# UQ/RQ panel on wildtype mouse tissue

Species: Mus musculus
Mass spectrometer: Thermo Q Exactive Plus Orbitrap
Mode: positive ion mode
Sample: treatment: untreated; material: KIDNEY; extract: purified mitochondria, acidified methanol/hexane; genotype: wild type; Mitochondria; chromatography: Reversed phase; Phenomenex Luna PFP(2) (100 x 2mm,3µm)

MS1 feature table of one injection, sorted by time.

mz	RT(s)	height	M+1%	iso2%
906.618	675	6.7e4	-	-
828.483	675	5.5e4	-	-
876.549	675	5.0e4	-	-
850.498	675	4.8e4	-	-
802.468	675	3.9e4	-	-
931.530	676	6.5e4	-	-
820.463	676	5.7e4	-	-
608.506	676	5.4e4	-	-
900.553	676	4.7e4	-	-
763.504	676	1.2e5	-	-
945.540	676	4.1e4	-	-
914.588	676	6.1e4	-	-
830.484	676	4.0e4	-	-
816.559	676	8.3e4	-	-
824.593	676	5.6e4	-	-
902.566	676	4.6e4	-	-
863.559	676	4.6e4	-	-
833.578	677	7.3e4	-	-
918.546	677	7.1e4	-	-
845.533	677	6.5e4	-	-
876.568	677	5.7e4	-	-
874.785	677	4.9e4	-	-
919.538	677	4.5e4	-	-
901.557	677	3.9e4	-	-
862.534	677	4.4e4	-	-
857.513	677	4.0e4	-	-
782.008	677	3.8e4	-	-
858.508	677	6.5e4	-	-
785.605	677	1.5e5	-	-
866.462	677	5.3e4	-	-
850.503	677	5.5e4	-	-
944.559	678	8.1e4	-	-
840.569	678	5.9e4	-	-
967.488	678	5.4e4	-	-
866.444	678	6.4e4	-	-
951.513	678	4.0e4	-	-
778.013	678	3.9e4	-	-
876.556	679	6.5e4	-	-
848.605	679	4.5e4	-	-
833.578	679	6.8e4	-	-
732.554	679	4.6e4	-	-
935.555	679	8.9e4	-	-
930.607	679	7.9e4	-	-
763.487	679	1.4e5	-	-
902.586	679	5.3e4	-	-
740.302	679	4.4e4	-	-
820.448	679	5.4e4	-	-
852.543	679	4.5e4	-	-
785.605	679	1.4e5	-	-
804.492	679	7.8e4	-	-
876.571	679	5.8e4	-	-
816.558	680	9.3e4	-	-
801.680	680	6.2e4	-	-
802.454	680	4.6e4	-	-
956.538	680	3.9e4	-	-
856.575	680	5.2e4	-	-
862.529	680	4.7e4	-	-
724.794	680	4.6e4	-	-
785.584	680	1.3e5	-	-
914.580	680	7.6e4	-	-
858.508	680	7.6e4	-	-
870.549	680	4.2e4	-	-
786.012	680	6.3e4	-	-
828.487	680	5.2e4	-	-
848.602	681	5.0e4	-	-
794.007	681	5.1e4	-	-
774.836	681	4.8e4	-	-
907.522	681	5.7e4	-	-
866.465	681	4.3e4	-	-
950.521	681	8.4e4	-	-
800.551	682	1.4e5	-	-
798.528	682	1.1e5	-	-
918.549	682	7.0e4	-	-
845.533	682	4.9e4	-	-
778.014	682	4.4e4	-	-
951.509	682	4.0e4	-	-
802.683	682	4.0e4	-	-
907.531	682	7.2e4	57	-
798.006	682	5.2e4	-	-
840.572	682	4.6e4	-	-
828.484	682	6.0e4	-	-
945.551	682	4.1e4	-	-
864.573	682	5.2e4	-	-
764.994	682	5.1e4	-	-
856.439	682	4.3e4	-	-
850.028	682	4.2e4	-	-
854.516	682	3.9e4	-	-
785.583	682	1.3e5	-	-
833.604	683	7.6e4	-	-
818.585	683	4.3e4	-	-
845.011	683	4.1e4	-	-
829.509	683	4.9e4	-	-
801.681	683	4.6e4	-	-
740.302	683	3.8e4	-	-
804.474	683	8.1e4	-	-
820.445	683	5.7e4	-	-
761.462	683	5.8e4	-	-
805.495	683	5.6e4	-	-
858.516	684	8.8e4	-	-
799.539	684	5.2e4	-	-
785.605	684	1.4e5	-	-
907.515	684	6.8e4	-	-
866.443	684	6.3e4	-	-
927.520	684	6.9e4	-	-
919.534	684	5.2e4	-	-
956.529	684	4.0e4	-	-
804.491	684	8.1e4	-	-
839.539	684	7.6e4	-	-
761.456	684	6.8e4	-	-
945.542	685	4.0e4	-	-
794.002	685	4.0e4	-	-
873.721	685	3.9e4	-	-
816.555	685	8.2e4	-	-
740.741	685	3.9e4	-	-
907.528	685	6.4e4	-	-
815.541	685	4.5e4	-	-
818.579	685	4.4e4	-	-
817.560	685	4.0e4	-	-
724.793	685	4.3e4	-	-
774.835	685	4.5e4	-	-
828.483	686	5.9e4	-	-
845.532	686	4.7e4	-	-
824.592	686	5.8e4	-	-
882.507	686	6.0e4	-	-
907.548	686	4.1e4	-	-
891.586	686	3.8e4	-	-
914.583	686	8.4e4	-	-
804.493	686	8.2e4	-	-
795.559	686	6.9e4	-	-
818.458	686	4.0e4	-	-
902.592	686	5.4e4	-	-
857.516	686	4.1e4	-	-
864.569	687	5.5e4	-	-
848.600	687	4.2e4	-	-
850.541	687	6.8e4	-	-
761.460	687	5.7e4	-	-
866.466	687	5.4e4	-	-
945.539	688	4.8e4	-	-
839.551	688	7.4e4	-	-
877.557	688	3.9e4	-	-
854.501	688	4.1e4	-	-
774.005	688	3.9e4	-	-
862.528	688	4.9e4	-	-
826.523	688	3.8e4	-	-
839.538	689	7.3e4	-	-
798.520	689	8.9e4	-	-
833.013	689	3.8e4	-	-
805.497	689	5.3e4	-	-
